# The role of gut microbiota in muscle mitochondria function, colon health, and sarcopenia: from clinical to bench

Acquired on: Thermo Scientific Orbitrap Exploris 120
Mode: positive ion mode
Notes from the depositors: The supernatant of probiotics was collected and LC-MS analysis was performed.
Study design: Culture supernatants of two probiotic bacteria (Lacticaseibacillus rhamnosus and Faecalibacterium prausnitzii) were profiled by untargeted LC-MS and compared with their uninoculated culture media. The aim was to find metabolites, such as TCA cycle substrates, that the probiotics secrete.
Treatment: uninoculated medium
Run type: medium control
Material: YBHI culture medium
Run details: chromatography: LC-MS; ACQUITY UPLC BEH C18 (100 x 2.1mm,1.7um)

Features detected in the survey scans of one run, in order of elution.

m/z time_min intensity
263.1 2.11 2.3e6
458.3 2.11 1.3e6
300.2 2.11 9.8e5
391.2 2.11 9.3e5
677.4 2.11 8.1e5
612.3 2.11 6.2e5
502.3 2.11 5.8e5
500.3 2.11 5.4e5
293.1 2.11 5.1e5
340.2 2.11 5.0e5
467.3 2.11 4.8e5
289.2 2.11 4.2e5
631.4 2.11 3.4e5
668.3 2.11 3.2e5
445.3 2.12 2.9e6
149.1 2.12 1.6e6
324.2 2.12 1.5e6
156.1 2.12 1.3e6
543.3 2.12 5.6e5
504.3 2.12 4.7e5
90.0 2.12 3.6e5
520.3 2.12 3.3e5
397.2 2.13 2.5e6
291.1 2.13 2.4e6
570.3 2.13 2.1e6
181.1 2.13 1.7e6
720.4 2.13 1.4e6
498.3 2.13 1.3e6
559.1 2.13 1.2e6
430.3 2.13 1.2e6
603.4 2.13 1.0e6
589.3 2.13 9.4e5
614.3 2.13 9.2e5
647.4 2.13 8.6e5
687.3 2.13 8.2e5
764.5 2.13 8.2e5
597.3 2.13 7.9e5
685.4 2.13 7.6e5
794.5 2.13 7.5e5
307.1 2.13 7.0e5
608.3 2.13 7.0e5
746.4 2.13 6.6e5
726.4 2.13 6.5e5
713.4 2.13 6.4e5
610.3 2.13 6.0e5
640.4 2.13 5.4e5
120.1 2.13 5.3e5
687.4 2.13 4.2e5
945.5 2.13 2.9e5
576.2 2.14 2.5e6
658.3 2.14 2.4e6
537.2 2.14 2.2e6
555.4 2.14 1.0e6
845.5 2.14 8.8e5
626.3 2.14 6.3e5
674.3 2.14 6.2e5
867.5 2.14 6.2e5
70.7 2.14 5.6e5
206.1 2.14 5.5e5
728.5 2.15 2.5e6
590.3 2.15 2.2e6
279.2 2.15 1.6e6
734.5 2.15 1.2e6
772.5 2.15 1.1e6
802.5 2.15 1.1e6
526.4 2.15 9.2e5
695.4 2.15 9.2e5
773.4 2.15 7.9e5
750.5 2.15 7.2e5
616.3 2.15 7.1e5
806.5 2.15 5.9e5
667.4 2.15 5.8e5
456.3 2.15 3.9e5
740.4 2.15 3.9e5
101.1 2.15 3.7e5
853.6 2.17 2.8e6
313.1 2.17 2.4e6
768.5 2.17 2.1e6
984.6 2.17 2.0e6
527.3 2.17 1.8e6
364.2 2.17 1.5e6
754.5 2.17 1.4e6
465.2 2.17 1.4e6
748.5 2.17 1.4e6
1006.6 2.17 1.0e6
859.5 2.17 1.0e6
875.6 2.17 1.0e6
931.6 2.17 8.8e5
879.5 2.17 8.7e5
535.2 2.17 8.0e5
1062.6 2.17 6.5e5
274.2 2.17 5.8e5
953.6 2.17 5.8e5
812.5 2.17 4.5e5
1084.6 2.17 3.9e5
792.5 2.17 3.6e5
649.4 2.17 3.4e5
826.4 2.17 3.3e5
732.4 2.17 2.6e5
485.2 2.18 2.0e6
643.4 2.18 1.4e6
899.6 2.18 1.2e6
72.1 2.18 1.1e6
885.5 2.18 7.0e5
933.5 2.18 5.8e5
1115.6 2.18 5.4e5
165.1 2.18 4.8e5
544.4 2.18 4.3e5
873.5 2.18 3.2e5
1137.6 2.18 3.0e5
510.3 2.18 3.0e5
413.2 2.19 2.8e6
657.4 2.19 2.2e6
596.3 2.19 1.6e6
553.3 2.19 1.4e6
623.3 2.19 1.3e6
405.2 2.19 1.2e6
259.2 2.19 1.0e6
837.5 2.19 7.4e5
435.2 2.19 7.1e5
171.1 2.19 6.7e5
679.4 2.19 4.9e5
857.5 2.19 4.2e5
487.3 2.20 3.0e6
532.3 2.20 1.9e6
440.2 2.20 1.8e6
387.3 2.20 1.4e6
275.1 2.21 1.8e6
415.3 2.21 1.7e6
624.3 2.21 1.4e6
509.2 2.21 6.4e5
705.4 2.21 6.2e5
609.4 2.21 6.2e5
661.4 2.21 5.9e5
968.6 2.21 5.6e5
669.4 2.21 5.2e5
675.4 2.21 5.1e5
786.5 2.21 4.8e5
683.5 2.21 4.6e5
787.5 2.21 4.3e5
757.5 2.21 3.2e5
990.6 2.21 3.0e5
707.4 2.21 2.8e5
574.3 2.22 2.3e6
199.1 2.22 1.7e6
572.3 2.22 9.9e5
598.3 2.22 9.5e5
726.5 2.22 8.7e5
451.2 2.22 4.5e5
578.3 2.22 4.3e5
1036.5 2.22 3.2e5
828.5 2.22 3.1e5
1070.6 2.22 2.7e5
731.4 2.22 2.6e5
820.5 2.22 2.4e5
336.2 2.23 2.6e6
453.3 2.23 2.6e6
230.1 2.23 2.6e6
185.1 2.23 2.3e6
843.5 2.23 1.7e6
821.5 2.23 1.3e6
167.1 2.23 1.2e6
691.4 2.23 1.2e6
915.5 2.23 9.8e5
378.2 2.23 8.1e5
937.5 2.23 5.3e5
298.2 2.23 4.3e5
541.4 2.23 4.0e5
782.5 2.23 3.9e5
179.1 2.23 3.9e5
526.4 2.23 3.7e5
273.2 2.23 3.6e5
712.4 2.23 3.0e5
640.3 2.23 2.8e5
592.3 2.23 2.7e5
628.4 2.24 3.2e6
469.3 2.24 2.5e6
752.5 2.24 2.5e6
431.3 2.24 2.1e6
425.3 2.24 1.6e6
352.2 2.24 1.2e6
939.5 2.24 4.8e5
103.1 2.24 4.2e5
689.4 2.24 2.5e5
529.2 2.25 2.4e6
698.4 2.25 2.2e6
738.5 2.25 2.2e6
312.2 2.25 1.8e6
901.5 2.25 1.5e6
764.5 2.25 1.4e6
778.5 2.25 1.2e6
923.5 2.25 1.1e6
832.5 2.25 1.1e6
442.3 2.25 1.0e6
818.5 2.25 1.0e6
720.4 2.25 7.5e5
286.2 2.25 7.0e5
575.4 2.25 6.3e5
917.5 2.25 5.3e5
714.4 2.25 5.3e5
173.1 2.25 4.8e5
742.5 2.26 3.5e6
822.5 2.26 3.3e6
619.4 2.26 3.2e6
354.2 2.26 3.1e6
406.2 2.26 2.2e6
981.6 2.26 2.0e6
673.4 2.26 1.9e6
659.4 2.26 1.8e6
1002.6 2.26 1.7e6
685.4 2.26 1.6e6
804.5 2.26 1.6e6
844.5 2.26 1.4e6
883.5 2.26 1.3e6
484.3 2.26 1.1e6
495.3 2.26 1.1e6
641.4 2.26 9.4e5
963.5 2.26 9.1e5
169.1 2.26 7.0e5
520.3 2.26 6.4e5
1024.5 2.26 6.0e5
826.5 2.26 5.0e5
814.5 2.26 4.9e5
945.5 2.26 4.6e5
503.3 2.26 3.6e5
681.4 2.26 3.5e5
771.4 2.26 2.8e5
776.0 2.26 2.7e5
801.5 2.26 2.5e5
276.1 2.28 1.4e6
166.1 2.28 1.4e6
300.1 2.28 1.4e6
370.2 2.28 1.1e6
612.4 2.28 9.0e5
209.1 2.28 7.5e5
523.3 2.28 4.8e5
758.5 2.28 4.7e5
798.5 2.28 3.6e5
692.4 2.28 3.1e5
607.3 2.28 2.6e5
733.4 2.28 2.5e5
498.3 2.29 3.0e6
447.3 2.29 2.3e6
306.1 2.29 2.1e6
407.2 2.29 1.6e6
459.3 2.29 1.1e6
265.2 2.29 8.6e5
432.2 2.29 8.2e5
303.2 2.29 6.7e5
197.1 2.29 6.3e5
140.1 2.29 5.4e5
715.4 2.29 5.2e5
633.4 2.29 4.7e5
584.4 2.29 4.6e5
252.2 2.29 4.5e5
769.4 2.30 1.7e6
572.3 2.30 1.7e6
255.2 2.30 1.1e6
651.4 2.30 8.7e5
174.1 2.30 6.9e5
396.2 2.30 5.4e5
271.1 2.30 5.2e5
467.2 2.30 5.1e5
582.2 2.30 4.6e5
785.3 2.30 3.9e5
356.2 2.30 3.7e5
83.0 2.30 2.5e5
594.3 2.31 7.0e5
510.3 2.32 3.2e6
245.2 2.32 2.7e6
350.2 2.32 2.2e6
225.2 2.32 1.5e6
457.3 2.32 1.3e6
397.2 2.32 1.0e6
291.2 2.32 9.1e5
362.2 2.32 6.3e5
597.4 2.32 6.1e5
446.2 2.32 5.5e5
176.1 2.32 5.0e5
472.3 2.32 4.4e5
414.2 2.32 4.4e5
716.9 2.32 3.3e5
1020.5 2.32 3.3e5
375.2 2.32 3.0e5
348.2 2.33 1.3e6
181.1 2.33 7.1e5
247.1 2.33 6.0e5
455.2 2.34 2.7e6
352.2 2.34 2.0e6
760.5 2.34 1.4e6
345.1 2.34 1.3e6
528.3 2.34 1.2e6
98.9 2.34 1.0e6
774.5 2.34 1.0e6
471.2 2.34 8.3e5
101.3 2.34 7.9e5
259.1 2.34 5.3e5
101.4 2.34 3.9e5
734.4 2.34 3.8e5
445.2 2.34 2.6e5
401.3 2.35 2.9e6
927.4 2.35 2.7e6
365.2 2.35 2.5e6
98.8 2.35 2.3e6
504.3 2.35 1.6e6
118.1 2.35 1.6e6
562.3 2.35 1.6e6
538.3 2.35 1.3e6
135.1 2.35 1.2e6
613.4 2.35 1.2e6
645.4 2.35 1.1e6
512.3 2.35 1.1e6
201.1 2.35 1.1e6
153.1 2.35 9.6e5
677.4 2.35 9.1e5
669.4 2.35 8.2e5
496.3 2.35 8.2e5
482.3 2.35 7.2e5
643.4 2.35 7.2e5
667.4 2.35 6.9e5
524.3 2.35 6.6e5
472.3 2.35 5.4e5
665.4 2.35 5.0e5
554.3 2.35 3.8e5
750.4 2.35 3.3e5
599.4 2.35 3.1e5
732.4 2.35 3.0e5
544.3 2.35 2.8e5
191.1 2.35 2.6e5
738.9 2.35 2.6e5
143.1 2.35 2.4e5
166.1 2.36 2.0e6
550.3 2.36 1.7e6
340.2 2.36 1.5e6
493.2 2.36 1.5e6
534.3 2.36 1.2e6
338.2 2.36 6.2e5
610.3 2.36 5.5e5
588.3 2.36 5.5e5
709.4 2.36 5.2e5
543.2 2.36 4.4e5
371.2 2.36 4.2e5
477.3 2.38 2.5e6
120.1 2.38 1.5e6
520.3 2.38 1.2e6
590.3 2.38 1.2e6
694.4 2.38 5.0e5
521.2 2.38 4.5e5
626.2 2.38 4.3e5
257.1 2.38 3.4e5
658.3 2.39 2.0e6
516.3 2.39 1.8e6
546.3 2.39 1.7e6
167.1 2.39 1.4e6
484.3 2.39 1.3e6
310.2 2.39 1.2e6
601.4 2.39 1.1e6
544.3 2.39 1.1e6
989.6 2.39 9.8e5
576.3 2.39 9.7e5
109.1 2.39 9.2e5
631.4 2.39 6.0e5
70.7 2.39 5.3e5
605.4 2.40 1.3e6
251.1 2.40 1.2e6
171.1 2.40 8.2e5
207.1 2.40 6.6e5
157.1 2.40 2.7e5
783.0 2.40 2.7e5
244.1 2.41 3.5e6
112.1 2.41 3.0e6
564.3 2.41 3.0e6
506.2 2.41 2.3e6
615.4 2.41 1.6e6
653.4 2.41 1.6e6
589.4 2.41 1.4e6
675.4 2.41 1.4e6
661.4 2.41 1.2e6
575.4 2.41 1.2e6
580.3 2.41 1.1e6
324.2 2.41 1.1e6
641.4 2.41 8.3e5
219.1 2.41 4.6e5
697.4 2.41 4.3e5
611.4 2.41 4.2e5
571.3 2.41 4.1e5
625.3 2.41 3.1e5
582.3 2.41 2.7e5
592.3 2.42 1.5e6
195.1 2.42 8.3e5
175.1 2.42 5.7e5
727.5 2.42 3.6e5
421.2 2.43 1.2e6
239.1 2.43 1.1e6
536.3 2.43 1.1e6
227.1 2.43 9.2e5
187.1 2.43 7.3e5
313.2 2.43 5.0e5
104.1 2.43 4.5e5
495.2 2.43 4.0e5
